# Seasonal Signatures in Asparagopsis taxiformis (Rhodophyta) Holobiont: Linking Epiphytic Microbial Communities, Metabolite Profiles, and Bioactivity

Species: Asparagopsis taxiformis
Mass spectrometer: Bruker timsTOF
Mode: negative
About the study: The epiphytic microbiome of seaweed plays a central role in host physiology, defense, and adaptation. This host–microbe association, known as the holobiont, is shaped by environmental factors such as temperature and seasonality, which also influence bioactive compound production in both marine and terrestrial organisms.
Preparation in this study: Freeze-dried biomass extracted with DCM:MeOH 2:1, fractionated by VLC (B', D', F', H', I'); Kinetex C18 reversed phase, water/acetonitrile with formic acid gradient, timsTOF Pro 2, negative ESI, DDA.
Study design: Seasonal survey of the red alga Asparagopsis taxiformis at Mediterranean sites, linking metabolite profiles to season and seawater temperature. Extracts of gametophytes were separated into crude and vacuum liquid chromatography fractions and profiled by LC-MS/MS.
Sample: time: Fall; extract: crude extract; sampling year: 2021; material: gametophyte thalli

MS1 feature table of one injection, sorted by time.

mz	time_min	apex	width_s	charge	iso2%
296.2678	9.19	1.9e3	13	-	-
733.3212	9.22	4.3e3	9	-	-
547.4207	9.22	2.8e3	22	-	-
736.8983	9.22	2.6e3	8	-	-
869.5073	9.25	3.9e3	13	1	-
634.4715	9.28	4.5e3	8	-	-
575.3983	9.28	4.2e3	11	-	-
573.4382	9.28	2.0e3	8	-	-
481.0956	9.32	4.5e3	9	-	-
864.8108	9.32	4.2e3	13	-	-
842.9056	9.32	4.0e3	11	-	-
844.9035	9.32	3.2e3	13	-	-
758.3532	9.32	3.0e3	8	-	-
862.8127	9.32	2.6e3	8	-	-
221.1548	9.32	1.8e3	11	-	-
602.4449	9.35	3.1e3	11	-	-
949.3392	9.38	3.6e3	8	-	-
419.1514	9.38	2.1e3	76	-	-
672.9841	9.38	1.6e3	13	-	-
795.4024	9.38	1.6e3	9	-	-
747.3351	9.41	4.4e3	8	-	-
198.8398	9.41	3.3e3	30	-	-
299.0265	9.41	2.0e3	9	-	-
282.2799	9.44	1.8e3	13	-	-
669.0338	9.47	3.8e3	8	-	-
625.0269	9.47	2.6e3	8	-	-
652.2852	9.50	2.1e3	9	-	-
586.4501	9.50	2.0e3	13	-	-
442.2644	9.54	1.7e3	28	-	-
495.3171	9.54	1.2e3	13	-	-
563.2469	9.54	1.2e3	9	-	-
297.2789	9.57	4.7e3	17	-	-
328.2852	9.57	2.2e3	8	-	-
590.3378	9.57	1.6e3	11	-	-
632.4559	9.60	4.1e3	11	-	-
605.4406	9.60	3.4e3	9	-	-
720.2952	9.60	3.0e3	11	-	-
776.8756	9.60	2.7e3	8	-	-
705.5772	9.60	1.6e3	26	-	-
625.4790	9.63	1.6e3	9	-	-
717.4710	9.66	3.6e3	17	-	-
395.3163	9.66	3.5e3	8	-	-
653.4267	9.66	2.6e3	15	-	-
625.5589	9.69	2.7e3	11	-	-
614.4461	9.69	2.6e3	9	-	-
425.1845	9.69	1.6e3	13	-	-
556.2688	9.69	1.5e3	68	-	-
927.3428	9.72	3.3e3	11	-	-
666.3018	9.72	3.3e3	17	-	-
536.2942	9.72	2.0e3	17	-	-
786.8987	9.76	4.6e3	9	-	-
391.0204	9.76	4.0e3	19	-	-
405.0368	9.76	3.9e3	17	-	-
332.2964	9.76	3.6e3	23	-	-
687.4743	9.76	2.4e3	13	-	-
678.2772	9.76	2.2e3	21	-	-
305.0029	9.76	2.2e3	13	-	-
688.4777	9.76	1.9e3	9	-	-
345.0156	9.76	1.8e3	17	-	-
832.9029	9.76	1.5e3	8	-	-
874.8218	9.79	3.0e3	9	-	-
369.3008	9.79	2.8e3	9	-	-
677.2810	9.79	1.9e3	23	-	-
685.4817	9.79	1.6e3	8	-	-
588.4343	9.79	1.6e3	13	-	-
488.2567	9.82	4.2e3	9	-	-
673.4829	9.82	3.7e3	8	-	-
705.4701	9.82	3.2e3	11	-	-
612.2715	9.82	2.7e3	9	-	-
383.3520	9.85	4.2e3	8	-	-
448.2428	9.85	1.5e3	9	-	-
724.4999	9.85	1.2e3	11	-	-
628.4616	9.88	3.4e3	11	-	-
929.3581	9.88	3.3e3	9	-	-
524.4307	9.88	2.5e3	11	-	-
435.2965	9.88	2.1e3	109	-	-
804.5745	9.88	1.8e3	9	-	-
563.2479	9.88	1.7e3	28	-	-
828.6181	9.88	1.3e3	9	-	-
805.5127	9.91	2.9e3	7	-	-
479.3732	9.91	1.9e3	15	-	-
675.4697	9.91	1.9e3	13	-	-
457.2587	9.91	1.1e3	9	-	-
877.4085	9.94	4.3e3	7	-	-
587.4345	9.94	2.7e3	17	-	-
271.2281	9.94	1.2e3	17	-	-
665.5088	9.97	4.2e3	17	1	-
813.3730	9.97	1.8e3	47	-	-
715.4992	10.01	3.2e3	13	-	-
555.2668	10.01	3.2e3	114	-	-
421.2808	10.01	1.9e3	130	-	-
903.4241	10.01	1.7e3	8	-	-
236.1058	10.01	1.6e3	28	-	-
818.3075	10.04	3.3e3	40	-	-
770.5000	10.07	4.3e3	9	-	-
619.4236	10.07	3.5e3	9	-	-
702.3036	10.07	1.3e3	19	-	-
216.8330	10.10	4.1e3	142	-	-
239.0602	10.10	3.1e3	15	-	-
801.3836	10.10	1.6e3	8	-	-
